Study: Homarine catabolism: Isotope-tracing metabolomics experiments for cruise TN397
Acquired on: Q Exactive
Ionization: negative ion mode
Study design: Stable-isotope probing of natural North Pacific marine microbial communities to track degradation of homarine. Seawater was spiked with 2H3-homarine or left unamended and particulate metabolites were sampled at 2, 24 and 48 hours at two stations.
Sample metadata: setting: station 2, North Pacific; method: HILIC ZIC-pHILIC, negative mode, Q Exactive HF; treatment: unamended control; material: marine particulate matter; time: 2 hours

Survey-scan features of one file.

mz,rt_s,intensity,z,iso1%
133.040,426,2.8e5,-,-
225.089,426,2.7e5,-,-
158.047,426,2.7e5,-,-
119.024,426,2.6e5,-,-
161.046,426,2.4e5,-,-
161.083,426,2.4e5,-,-
185.083,426,2.2e5,-,-
187.062,426,2.2e5,-,-
179.057,426,2.2e5,-,-
174.067,426,2.1e5,-,-
216.089,426,2.1e5,-,-
173.046,426,2.1e5,-,-
94.040,426,1.9e5,-,-
125.035,426,1.9e5,-,-
201.089,426,1.8e5,-,-
112.040,426,1.7e5,-,-
117.020,426,1.7e5,-,-
191.093,426,1.6e5,-,-
213.089,426,1.6e5,-,-
188.094,426,1.6e5,-,-
203.093,426,1.5e5,-,-
211.074,426,1.5e5,-,-
158.072,426,1.4e5,-,-
80.024,426,1.4e5,-,-
149.083,426,1.3e5,-,-
123.019,426,1.3e5,-,-
126.066,426,1.0e5,-,-
196.063,426,1.0e5,-,-
158.035,426,9.8e4,-,-
117.045,426,9.7e4,-,-
137.071,426,9.6e4,-,-
125.071,426,9.4e4,-,-
218.105,426,8.4e4,-,-
139.062,426,7.8e4,-,-
61.005,426,7.0e4,-,-
165.041,426,4.7e4,-,-
61.017,427,5.4e5,-,-
61.001,427,4.2e5,-,-
112.014,427,6.5e4,-,-
77.968,427,6.4e4,-,-
85.040,427,6.2e4,-,-
228.070,428,5.6e4,-,-
176.057,429,6.3e4,-,-
126.986,430,4.0e5,-,-
298.957,430,1.3e5,-,-
221.154,430,4.4e4,-,-
126.995,431,8.9e4,-,-
122.054,431,7.1e4,-,-
187.073,431,5.4e4,-,-
139.937,431,5.2e4,-,-
61.998,432,1.4e5,-,-
93.045,432,8.0e4,-,-
119.034,433,1.6e5,-,-
61.011,434,6.0e4,-,-
80.011,435,5.1e4,-,-
107.037,436,1.1e5,-,-
61.027,436,1.0e5,-,-
228.089,436,8.5e4,-,-
213.089,436,8.0e4,-,-
214.109,436,4.6e4,-,-
248.766,437,5.7e4,-,-
211.912,438,5.1e4,-,-
94.931,438,4.7e4,-,-
213.074,439,1.1e5,-,-
99.055,439,5.8e4,-,-
68.024,440,5.6e4,-,-
157.011,441,7.0e4,-,-
135.038,441,5.4e4,-,-
146.045,442,1.6e5,-,-
337.906,442,6.1e4,-,-
96.976,443,3.8e5,-,-
167.057,443,1.9e5,-,-
61.027,443,9.4e4,-,-
146.054,443,6.0e4,-,-
239.140,443,5.6e4,-,-
139.062,443,4.4e4,-,-
162.041,444,3.2e5,-,-
171.138,445,6.6e4,-,-
78.966,445,5.6e4,-,-
243.100,446,6.7e4,-,-
172.957,447,1.9e5,-,-
154.947,447,6.2e4,-,-
62.012,447,5.9e4,-,-
116.034,447,5.6e4,-,-
191.057,447,5.6e4,-,-
218.105,447,5.0e4,-,-
108.044,447,4.9e4,-,-
228.070,448,6.0e4,-,-
143.035,449,5.9e4,-,-
198.078,450,1.5e5,-,-
213.089,450,7.8e4,-,-
201.089,450,7.4e4,-,-
176.082,450,5.5e4,-,-
124.051,451,4.1e5,-,-
150.066,451,3.4e5,-,-
200.094,451,1.7e5,-,-
137.046,451,1.0e5,-,-
179.057,451,9.7e4,-,-
93.045,451,7.8e4,-,-
112.051,451,7.1e4,-,-
241.084,451,6.8e4,-,-
117.045,451,6.4e4,-,-
119.035,451,5.7e4,-,-
80.024,451,5.4e4,-,-
137.071,451,5.1e4,-,-
122.054,451,4.5e4,-,-
111.055,452,4.1e5,-,-
76.987,452,3.0e5,-,-
283.130,452,7.2e4,-,-
94.004,452,6.6e4,-,-
150.016,452,5.4e4,-,-
112.040,452,9.7e4,-,-
110.071,452,5.4e4,-,-
137.940,453,2.7e5,-,-
158.035,453,5.2e4,-,-
156.056,454,8.7e4,-,-
110.035,455,4.0e5,-,-
95.024,455,3.7e5,-,-
138.066,455,2.8e5,-,-
210.078,455,8.3e4,-,-
205.073,455,5.3e4,-,-
211.074,455,5.3e4,-,-
134.054,455,4.7e4,-,-
96.056,456,2.3e5,-,-
174.067,456,8.9e4,-,-
155.082,456,8.4e4,-,-
77.968,456,7.0e4,-,-
155.035,456,6.9e4,-,-
85.040,456,6.5e4,-,-
193.073,456,6.1e4,-,-
110.024,456,5.6e4,-,-
129.038,457,2.9e5,-,-
61.027,458,1.0e5,-,-
78.966,458,5.9e4,-,-
94.931,458,4.7e4,-,-
235.911,459,7.2e4,-,-
141.001,462,9.5e4,-,-
248.766,462,5.6e4,-,-
211.912,462,5.4e4,-,-
112.039,463,5.5e4,-,-
252.884,464,4.2e5,-,-
95.975,464,8.3e4,-,-
301.889,464,6.6e4,-,-
292.005,464,5.9e4,-,-
203.082,465,9.8e4,-,-
290.007,465,8.2e4,-,-
207.961,465,7.4e4,-,-
330.862,465,4.5e4,-,-
104.024,466,1.3e5,-,-
87.019,466,8.4e4,-,-
180.052,467,1.3e5,-,-
154.087,467,6.9e4,-,-
305.679,467,6.8e4,-,-
182.824,468,2.0e5,-,-
160.842,468,1.0e5,-,-
180.826,468,9.1e4,-,-
87.044,469,4.1e5,-,-
116.024,469,1.7e5,-,-
78.954,469,9.5e4,-,-
138.019,469,8.3e4,-,-
84.044,469,6.1e4,-,-
91.021,470,2.7e5,-,-
109.051,470,8.7e4,-,-
91.039,470,7.4e4,-,-
168.049,471,1.5e5,-,-
184.822,471,1.0e5,-,-
61.036,472,1.2e5,-,-
301.684,472,9.5e4,-,-
102.055,472,2.1e5,-,-
80.929,472,9.6e4,-,-
164.046,472,7.0e4,-,-
116.928,473,6.8e4,-,-
66.009,474,4.6e5,-,-
122.035,474,4.1e5,-,-
90.009,474,3.5e5,-,-
177.078,474,2.0e5,-,-
202.073,474,1.7e5,-,-
184.062,474,1.6e5,-,-
61.998,474,1.5e5,-,-
96.008,474,1.2e5,-,-
178.062,474,9.6e4,-,-
156.056,474,9.4e4,-,-
123.019,474,9.2e4,-,-
112.040,474,8.7e4,-,-
137.046,474,8.2e4,-,-
93.045,474,7.9e4,-,-
210.078,474,7.7e4,-,-
165.078,474,7.2e4,-,-
226.928,474,7.1e4,-,-
199.074,475,6.1e4,-,-
80.930,476,9.6e4,-,-
61.027,477,1.2e5,-,-
80.902,477,1.1e5,-,-
61.017,478,5.6e5,-,-
78.905,478,8.8e4,-,-
112.014,478,7.2e4,-,-
109.005,478,6.8e4,-,-
61.003,479,3.3e5,-,-
61.027,479,1.4e5,-,-
117.091,479,8.6e4,-,-
195.998,480,2.4e5,-,-
102.055,480,2.2e5,-,-
100.985,480,1.4e5,-,-
279.920,480,1.3e5,-,-
88.003,480,1.0e5,-,-
78.931,481,8.4e4,-,-
120.019,481,8.1e4,-,-
78.955,481,7.5e4,-,-
124.000,481,5.4e4,-,-
277.922,482,1.9e5,-,-
213.088,482,1.1e5,-,-
174.067,482,1.0e5,-,-
164.082,482,9.8e4,-,-
179.057,482,9.1e4,-,-
222.765,482,4.5e4,-,-
63.999,483,1.1e5,-,-
92.049,483,1.2e5,-,-
152.001,483,1.1e5,-,-
158.046,483,9.5e4,-,-
191.093,483,8.7e4,-,-
94.040,483,8.4e4,-,-
123.067,483,7.8e4,-,-
61.115,484,3.1e5,-,-
197.995,484,2.7e5,-,-
180.842,484,2.5e5,-,-
303.681,484,1.1e5,-,-
91.039,484,7.4e4,-,-
228.070,484,6.1e4,-,-
61.003,485,3.8e5,-,-
80.902,485,1.1e5,-,-
138.022,485,9.4e4,-,-
79.956,485,6.4e4,-,-
188.093,485,4.7e4,-,-
275.924,486,1.1e5,-,-
101.035,486,8.8e4,-,-
157.011,486,7.0e4,-,-
178.844,487,2.0e5,-,-
96.984,488,1.3e5,-,-
87.019,488,9.6e4,-,-
266.090,489,1.2e5,-,-
301.889,489,1.1e5,-,-
100.003,489,6.0e4,-,-
267.074,490,4.0e5,1,12
135.055,490,1.2e5,-,-
61.036,490,1.1e5,-,-
72.992,490,1.1e5,-,-
100.039,490,1.0e5,-,-
77.968,490,6.7e4,-,-
115.050,490,6.2e4,-,-
123.019,490,5.3e4,-,-
76.987,491,3.5e5,-,-
124.051,491,3.4e5,-,-
99.019,491,2.7e5,-,-
108.019,491,2.7e5,-,-
69.008,491,2.2e5,-,-
152.995,491,1.9e5,-,-
80.877,491,1.8e5,-,-
78.881,491,1.6e5,-,-
135.030,491,1.3e5,-,-
214.080,491,1.2e5,-,-
190.073,491,1.2e5,-,-
76.003,491,1.0e5,-,-
115.039,491,1.0e5,-,-
256.236,491,9.1e4,-,-
174.078,491,8.6e4,-,-
140.046,491,7.9e4,-,-
95.060,491,7.5e4,-,-
162.840,491,7.0e4,-,-
115.029,491,5.8e4,-,-
183.067,491,5.2e4,-,-
61.002,492,3.8e5,-,-
160.842,492,1.4e5,-,-
173.092,492,1.1e5,-,-
143.920,492,7.3e4,-,-
305.680,492,5.6e4,-,-
80.953,493,1.4e5,-,-
78.954,493,1.2e5,-,-
96.008,493,8.6e4,-,-
78.931,493,6.7e4,-,-
213.074,494,1.1e5,-,-
218.896,494,8.7e4,-,-
182.824,494,2.5e5,-,-
184.822,494,1.3e5,-,-
332.860,494,1.1e5,-,-
174.906,494,1.1e5,-,-
80.929,494,7.0e4,-,-
78.905,494,6.3e4,-,-
256.879,494,5.2e4,-,-
180.826,495,1.8e5,-,-
255.882,495,1.2e5,-,-
301.683,495,9.3e4,-,-
290.007,495,8.0e4,-,-
158.844,495,6.3e4,-,-
96.976,497,4.3e5,-,-
61.004,497,1.2e5,-,-
330.862,497,9.6e4,-,-
61.222,497,5.6e4,-,-
253.884,498,9.2e4,-,-
165.019,498,7.2e4,-,-
146.045,498,5.9e4,-,-
129.055,498,5.9e4,-,-
90.970,500,2.6e5,-,-
264.737,500,6.7e4,-,-
61.016,501,4.7e5,-,-
176.904,501,1.1e5,-,-
356.876,501,6.7e4,-,-
108.039,501,6.0e4,-,-
76.990,501,5.2e4,-,-
61.027,502,1.2e5,-,-
303.887,502,8.6e4,-,-
124.051,503,3.3e5,-,-
127.050,503,1.0e5,-,-
185.083,503,5.4e4,-,-
68.024,503,5.4e4,-,-
210.078,504,6.5e4,-,-
119.034,504,6.2e4,-,-
412.148,504,5.6e4,-,-
143.035,504,5.5e4,-,-
80.011,504,4.7e4,-,-
135.970,505,5.1e4,-,-
216.089,505,7.9e4,-,-
174.067,505,7.2e4,-,-
61.006,505,5.7e4,-,-
124.051,506,3.0e5,-,-
119.024,506,1.0e5,-,-
213.089,506,7.7e4,-,-
96.911,506,5.5e4,-,-
188.093,506,5.4e4,-,-
150.030,506,5.2e4,-,-
96.976,507,4.1e5,-,-
61.001,507,3.5e5,-,-
105.018,510,9.5e4,-,-
91.039,510,6.0e4,-,-
74.993,511,2.8e5,-,-
88.003,511,1.2e5,-,-
136.040,511,1.1e5,-,-
115.005,511,5.2e4,-,-
172.957,512,1.6e5,-,-
171.138,513,6.0e4,-,-
154.947,513,4.6e4,-,-
61.017,515,4.9e5,-,-
116.928,515,7.7e4,-,-
163.062,516,5.4e5,-,-
134.035,516,5.4e5,-,-
118.040,516,5.1e5,-,-
122.035,516,4.9e5,-,-
171.067,516,4.7e5,-,-
157.051,516,4.2e5,-,-
147.067,516,4.0e5,-,-
159.067,516,3.8e5,-,-
107.024,516,3.7e5,-,-
66.009,516,3.5e5,-,-
162.067,516,3.0e5,-,-
90.009,516,2.9e5,-,-
135.067,516,2.4e5,-,-
138.066,516,2.3e5,-,-
144.056,516,2.3e5,-,-
172.062,516,2.3e5,-,-
134.071,516,2.2e5,-,-
161.046,516,2.1e5,-,-
173.083,516,2.1e5,-,-
184.062,516,1.9e5,-,-
177.078,516,1.8e5,-,-
202.073,516,1.8e5,-,-
160.062,516,1.7e5,-,-
187.062,516,1.4e5,-,-
200.094,516,1.4e5,-,-
160.051,516,1.4e5,-,-
174.078,516,1.3e5,-,-
225.089,516,1.3e5,-,-
104.024,516,1.3e5,-,-
158.046,516,1.3e5,-,-
96.984,516,1.3e5,-,-
146.035,516,1.3e5,-,-
178.062,516,1.2e5,-,-
190.073,516,1.2e5,-,-
161.082,516,1.2e5,-,-
162.078,516,1.2e5,-,-
94.040,516,1.1e5,-,-
117.019,516,1.1e5,-,-
201.078,516,1.1e5,-,-
185.083,516,1.0e5,-,-
216.089,516,9.3e4,-,-
179.057,516,9.1e4,-,-
112.039,516,9.0e4,-,-
165.077,516,9.0e4,-,-
148.062,516,8.9e4,-,-
154.061,516,8.7e4,-,-
191.093,516,8.7e4,-,-
204.089,516,8.1e4,-,-
95.060,516,8.1e4,-,-
147.030,516,7.7e4,-,-
158.072,516,7.7e4,-,-
85.040,516,7.3e4,-,-
164.082,516,7.2e4,-,-
110.024,516,7.1e4,-,-
115.029,516,7.1e4,-,-
174.067,516,7.1e4,-,-
80.024,516,6.9e4,-,-
191.057,516,6.6e4,-,-
